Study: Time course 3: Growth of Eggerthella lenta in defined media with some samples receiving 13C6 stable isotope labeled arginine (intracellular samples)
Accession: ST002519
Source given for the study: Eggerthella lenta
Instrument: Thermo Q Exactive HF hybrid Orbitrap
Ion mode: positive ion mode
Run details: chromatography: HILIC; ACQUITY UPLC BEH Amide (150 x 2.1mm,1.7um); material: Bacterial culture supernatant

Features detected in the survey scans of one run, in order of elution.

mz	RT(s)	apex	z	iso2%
74.0601	590	1.5e5	-	-
159.0266	590	5.4e4	-	-
518.3184	590	3.9e4	-	-
228.2333	590	3.7e4	-	-
214.0354	590	2.1e5	-	-
144.9570	590	8.4e4	-	-
134.1177	590	4.4e4	-	-
106.0496	590	4.1e4	-	-
143.1179	590	3.6e4	-	-
231.1109	592	1.8e5	-	-
119.0856	592	7.1e4	-	-
261.9177	592	4.0e4	-	-
105.0449	592	2.3e5	-	-
216.0810	592	1.3e5	-	-
158.0195	592	5.4e4	-	-
195.1225	592	4.9e4	-	-
214.3111	592	3.9e4	-	-
88.0758	593	2.2e5	-	-
172.1529	593	7.8e4	-	-
154.0445	593	4.2e4	-	-
166.0978	593	3.1e4	-	-
61.0399	593	1.4e5	-	-
218.0844	593	4.1e4	-	-
150.1277	593	3.8e4	-	-
208.1699	593	3.3e4	-	-
73.0889	593	3.2e4	-	-
118.0886	593	3.2e4	-	-
75.0553	593	3.0e4	-	-
241.0314	594	1.6e5	-	-
215.0775	596	4.2e4	-	-
142.9388	597	7.4e4	-	-
195.1229	597	5.9e4	-	-
181.9883	597	5.1e4	-	-
562.8461	597	3.6e4	-	-
106.0489	597	3.4e4	-	-
103.0543	597	3.1e4	-	-
196.1657	598	3.2e5	-	-
198.1814	598	1.6e5	-	-
197.1680	598	9.1e4	-	-
234.9478	598	6.3e4	-	-
231.1299	598	5.9e4	-	-
291.8979	598	4.0e4	-	-
196.1559	599	8.5e4	-	-
119.0856	599	6.1e4	-	-
183.9889	599	4.6e4	-	-
628.3841	599	4.3e4	-	-
120.1035	599	3.4e5	-	-
86.0601	599	2.2e5	-	-
150.0585	599	1.8e5	-	-
215.1051	599	1.3e5	-	-
84.9598	599	6.2e4	-	-
584.8596	599	4.2e4	-	-
160.1162	599	2.8e4	-	-
87.0918	600	2.0e5	-	-
70.0653	600	2.0e5	-	-
132.0657	600	3.7e4	-	-
196.1195	601	6.6e4	-	-
106.0499	601	4.0e4	-	-
288.1967	601	3.2e4	-	-
152.0361	601	3.1e4	-	-
61.0399	601	1.9e5	-	-
196.1836	601	7.7e4	-	-
159.0266	601	5.4e4	-	-
214.2045	601	5.3e4	-	-
214.0433	601	4.5e4	-	-
74.0982	601	4.1e4	-	-
144.0851	601	3.0e4	-	-
220.1705	602	4.5e4	-	-
153.0331	602	4.5e4	-	-
114.1279	602	3.2e4	-	-
214.1398	603	4.3e4	-	-
214.2111	603	3.4e4	-	-
69.0448	603	2.9e4	-	-
215.0767	604	4.3e4	-	-
214.1090	605	3.3e5	-	-
104.0707	605	1.3e5	-	-
218.1534	605	6.0e4	-	-
606.3710	605	5.4e4	-	-
192.1027	605	4.4e4	-	-
196.1800	605	2.3e5	-	-
110.0088	606	1.7e5	-	-
138.0916	606	1.3e5	-	-
140.9619	606	8.6e4	-	-
215.1511	606	4.3e4	-	-
206.0668	606	3.8e4	-	-
91.0416	606	3.3e4	-	-
217.0824	606	2.9e4	-	-
161.0264	608	3.3e4	-	-
215.1050	609	1.3e5	-	-
124.0871	609	8.7e4	-	-
196.9437	609	3.7e4	-	-
198.1813	610	1.7e5	-	-
216.0809	610	1.4e5	-	-
197.1680	610	8.6e4	-	-
78.0422	610	5.8e4	-	-
196.1493	610	3.8e4	-	-
198.1770	610	2.3e5	-	-
196.1592	610	2.2e5	-	-
136.0620	610	1.7e5	-	-
215.0807	610	1.1e5	-	-
84.0445	610	6.9e4	-	-
216.0738	610	6.2e4	-	-
150.1278	610	3.6e4	-	-
261.9177	611	3.8e4	-	-
72.0445	611	3.1e4	-	-
86.0601	612	2.1e5	-	-
239.1496	612	4.2e4	-	-
228.2319	612	4.1e4	-	-
156.1020	612	3.8e4	-	-
117.0659	612	3.5e4	-	-
151.0355	612	1.8e5	-	-
73.0889	612	3.3e4	-	-
170.1175	612	2.9e4	-	-
70.0653	613	2.1e5	-	-
215.1037	613	1.1e5	-	-
231.1303	613	7.2e4	-	-
88.0758	614	2.4e5	-	-
61.0399	614	2.1e5	-	-
196.1525	614	7.5e4	-	-
121.0843	614	3.9e4	-	-
196.1897	614	3.1e4	-	-
142.1227	614	3.0e4	-	-
87.0441	614	2.9e4	-	-
214.0603	614	1.3e5	-	-
215.1513	614	4.1e4	-	-
198.1769	616	2.4e5	-	-
214.1194	616	1.1e5	-	-
214.1484	616	3.6e5	-	-
86.0601	616	2.2e5	-	-
128.0194	616	9.4e4	-	-
197.1678	616	9.0e4	-	-
343.2124	616	4.3e4	-	-
218.0845	616	3.9e4	-	-
158.1540	616	3.5e4	-	-
540.8334	616	3.5e4	-	-
200.1641	616	3.4e4	-	-
214.0673	617	2.1e5	1	-
158.0195	617	6.9e4	-	-
118.0689	618	5.0e4	-	-
88.0758	618	2.3e5	-	-
215.0807	618	9.7e4	-	-
196.1838	618	7.2e4	-	-
195.1229	618	5.1e4	-	-
198.2370	618	3.0e4	-	-
157.1336	618	2.9e4	-	-
214.9725	619	2.2e5	-	-
213.2124	619	1.9e5	-	-
214.0284	619	1.8e5	-	-
196.1782	619	1.5e5	-	-
78.0422	619	6.0e4	-	-
166.0978	619	3.3e4	-	-
288.1967	619	3.1e4	-	-
121.0871	619	3.1e4	-	-
228.2327	620	3.8e4	-	-
106.0498	620	3.6e4	-	-
155.1180	620	3.3e4	-	-
80.0496	621	3.3e4	-	-
198.1769	622	2.1e5	-	-
88.0758	622	2.0e5	-	-
158.0351	622	5.9e4	-	-
161.9698	622	3.9e4	-	-
119.0857	622	6.9e4	-	-
134.1177	622	2.9e4	-	-
214.0330	623	3.9e5	-	-
196.1199	623	6.7e4	-	-
518.3180	623	3.9e4	-	-
584.8592	623	2.9e4	-	-
81.0335	623	2.9e4	-	-
70.0653	624	2.0e5	-	-
214.1292	624	7.0e4	-	-
78.0423	624	6.8e4	-	-
209.0923	624	4.9e4	-	-
99.0917	624	4.0e4	-	-
213.2079	625	1.0e5	-	-
214.9772	625	8.7e4	-	-
606.3707	625	4.5e4	-	-
228.2322	625	3.6e4	-	-
70.0653	626	1.8e5	-	-
206.0668	626	3.0e4	-	-
210.1847	626	2.9e4	-	-
61.0399	626	2.0e5	-	-
214.1329	626	8.0e4	-	-
199.9754	626	3.7e4	-	-
151.0965	626	3.1e4	-	-
214.0567	627	1.3e5	-	-
157.0196	627	4.0e4	-	-
88.0758	627	2.6e5	-	-
197.1679	627	9.3e4	-	-
158.0351	627	5.9e4	-	-
132.1055	627	4.9e4	-	-
106.0496	627	4.5e4	-	-
114.9563	627	3.0e4	-	-
155.0818	627	2.9e4	-	-
78.0422	628	5.9e4	-	-
158.0239	629	1.6e5	-	-
214.0436	629	6.9e4	-	-
214.2130	629	4.3e4	-	-
141.9836	629	2.9e4	-	-
214.0367	630	1.4e5	-	-
214.1452	630	3.2e5	-	-
86.0602	631	2.8e5	-	-
70.0653	631	2.2e5	-	-
74.0602	631	2.1e5	-	-
113.9638	631	2.0e5	-	-
136.0620	631	1.7e5	-	-
197.1685	631	1.1e5	-	-
140.9973	631	6.6e4	-	-
116.0684	631	3.3e4	-	-
87.0442	631	3.1e4	-	-
214.1090	632	3.3e5	-	-
214.0671	632	2.4e5	-	-
196.1884	632	4.0e4	-	-
157.9741	632	3.0e4	-	-
61.0399	633	1.6e5	-	-
160.0311	633	4.1e4	-	-
198.1770	634	2.9e5	-	-
219.0482	634	7.1e4	-	-
177.9580	634	6.4e4	-	-
196.2222	634	4.5e4	-	-
606.8728	634	3.3e4	-	-
282.9056	634	3.2e4	-	-
143.9970	634	2.5e5	-	-
113.9638	634	2.2e5	-	-
74.0602	634	2.0e5	-	-
144.0657	634	1.7e5	-	-
230.8903	634	1.0e5	-	-
214.0536	634	8.3e4	-	-
214.1295	634	7.9e4	-	-
298.8780	634	7.6e4	-	-
214.2041	634	6.9e4	-	-
214.1383	634	6.3e4	-	-
255.9445	634	5.7e4	-	-
214.9173	634	5.7e4	-	-
215.0774	634	5.5e4	-	-
220.1705	634	4.8e4	-	-
227.2197	634	4.5e4	-	-
129.9794	634	4.5e4	-	-
118.0883	634	4.4e4	-	-
584.8596	634	4.1e4	-	-
228.2321	634	3.8e4	-	-
199.9754	634	3.8e4	-	-
125.0060	634	3.5e4	-	-
139.0869	634	3.0e4	-	-
88.0758	635	2.6e5	-	-
196.1801	635	1.9e5	-	-
119.0857	635	7.9e4	-	-
147.9838	635	6.8e4	-	-
152.9474	635	6.1e4	-	-
106.0500	635	4.1e4	-	-
78.0422	636	6.4e4	-	-
161.0264	636	3.5e4	-	-
168.0162	636	3.4e4	-	-
146.9837	636	3.2e4	-	-
70.0653	637	2.1e5	-	-
166.0979	637	2.9e4	-	-
198.1815	637	1.7e5	-	-
159.0267	637	6.7e4	-	-
339.0695	638	3.6e4	-	-
196.2200	639	6.8e4	-	-
220.9345	639	6.4e4	-	-
185.0230	639	4.7e4	-	-
192.1018	639	3.7e4	-	-
114.1279	639	3.7e4	-	-
234.9561	639	3.3e4	-	-
216.0809	639	1.4e5	-	-
214.9776	639	9.8e4	-	-
140.9971	639	3.3e4	-	-
105.0449	640	2.3e5	1	-
562.3445	640	6.6e4	-	-
132.1046	640	6.1e4	-	-
204.9185	640	4.8e4	-	-
220.8917	640	3.6e4	-	-
118.0688	640	3.3e4	-	-
61.0399	641	2.2e5	-	-
271.9171	641	1.0e5	-	-
198.1953	641	6.3e4	-	-
209.0923	641	5.5e4	-	-
195.1226	641	3.8e4	-	-
142.9482	641	3.7e4	-	-
102.9703	641	3.6e4	-	-
139.0504	641	3.4e4	-	-
101.0710	641	2.9e4	-	-
214.1122	643	2.7e5	-	-
196.1800	643	1.8e5	-	-
196.1836	643	8.6e4	-	-
158.0345	643	5.9e4	-	-
169.0972	643	3.2e4	-	-
214.0705	644	3.9e5	-	-
196.1529	644	6.2e4	-	-
98.5121	644	4.1e4	-	-
562.8460	644	4.0e4	-	-
119.0856	645	9.3e4	-	-
159.0266	645	6.2e4	-	-
174.1130	645	2.9e4	-	-
200.0742	646	6.7e4	-	-
89.0710	646	5.8e4	-	-
195.1236	646	5.5e4	-	-
172.1336	646	4.1e4	-	-
74.0601	647	2.3e5	-	-
214.0637	647	1.5e5	-	-
196.1545	647	8.0e4	-	-
214.0459	647	7.5e4	-	-
88.9527	647	3.7e4	-	-
170.1174	647	3.1e4	-	-
214.0293	647	3.1e5	-	-
136.0619	647	1.6e5	-	-
215.1051	647	1.2e5	-	-
159.0266	647	5.2e4	-	-
139.0868	647	3.2e4	-	-
366.8651	647	2.9e4	-	-
144.0851	648	4.2e4	-	-
213.8669	648	4.1e4	-	-
198.1929	648	3.9e4	-	-
288.1966	648	3.3e4	-	-
168.0162	648	3.2e4	-	-
86.0601	649	2.7e5	-	-
214.9775	649	8.7e4	-	-
198.1770	649	2.7e5	-	-
214.0674	649	2.5e5	-	-
158.0230	649	1.4e5	-	-
213.9673	649	5.2e4	-	-
304.8926	649	3.2e4	-	-
137.0712	649	3.1e4	-	-
88.0758	651	2.4e5	-	-
214.1311	651	6.0e4	-	-
196.2206	651	5.9e4	-	-
73.0889	651	4.2e4	-	-
100.0778	651	4.1e4	-	-
121.0875	651	3.2e4	-	-
139.0504	651	3.2e4	-	-
146.0601	651	2.9e4	-	-
197.1679	652	8.0e4	-	-
161.9698	652	3.1e4	-	-
195.1230	652	2.9e4	-	-
214.1803	653	3.9e4	-	-
196.1905	654	3.5e4	-	-
214.0344	655	3.3e5	-	-
215.1048	655	1.4e5	-	-
198.1959	655	7.0e4	-	-
78.0422	655	6.8e4	-	-
214.2037	655	5.7e4	-	-
218.0843	655	3.6e4	-	-
88.0216	655	3.3e4	-	-
171.1128	655	3.2e4	-	-
141.9555	655	2.8e4	-	-
214.1495	655	2.9e5	-	-
198.1814	655	1.7e5	-	-
198.1742	655	5.2e4	-	-
177.9580	655	3.7e4	-	-
69.0700	655	2.9e4	-	-
86.0601	656	2.8e5	-	-
61.0399	656	2.4e5	-	-
74.0601	656	2.1e5	-	-
88.0758	657	2.4e5	-	-
214.1224	657	1.0e5	-	-
158.0189	657	6.6e4	-	-
114.0664	659	1.3e5	-	-
196.1561	659	9.6e4	-	-
214.0535	659	8.6e4	-	-
143.1183	659	5.3e4	-	-
220.1704	659	5.0e4	-	-
140.9973	659	4.6e4	-	-
304.8933	659	4.2e4	-	-
106.0498	659	3.7e4	-	-
74.0601	659	2.2e5	-	-
214.0637	659	2.0e5	-	-
150.0585	659	1.8e5	-	-
196.1179	659	5.7e4	-	-
159.0266	659	5.1e4	-	-
98.0713	659	3.6e4	-	-
606.8721	659	3.2e4	-	-
156.1021	659	3.1e4	-	-
153.1024	659	2.9e4	-	-
146.0600	660	2.9e4	-	-
86.0601	661	3.5e5	-	-
158.0241	661	1.9e5	-	-
198.1961	661	6.7e4	-	-
192.1016	661	3.3e4	-	-
169.0973	661	3.1e4	-	-
217.0823	661	3.1e4	-	-
166.0979	661	3.0e4	-	-
214.2108	662	5.7e4	-	-
214.1121	662	2.9e5	-	-
74.0601	662	2.5e5	-	-
132.1045	662	7.3e4	-	-
213.9755	662	5.8e4	-	-
214.0455	662	5.7e4	-	-
150.1127	662	4.3e4	-	-
171.1129	662	3.5e4	-	-
184.1338	662	3.1e4	-	-
214.0569	664	1.1e5	-	-
214.1396	664	6.0e4	-	-
215.0355	664	4.9e4	-	-
106.0498	664	3.9e4	-	-
220.1706	664	3.4e4	-	-
61.0399	664	2.0e5	-	-
214.1191	665	1.7e5	-	-
97.9689	666	3.3e5	-	-
74.0601	666	2.9e5	-	-
198.1770	666	2.4e5	-	-
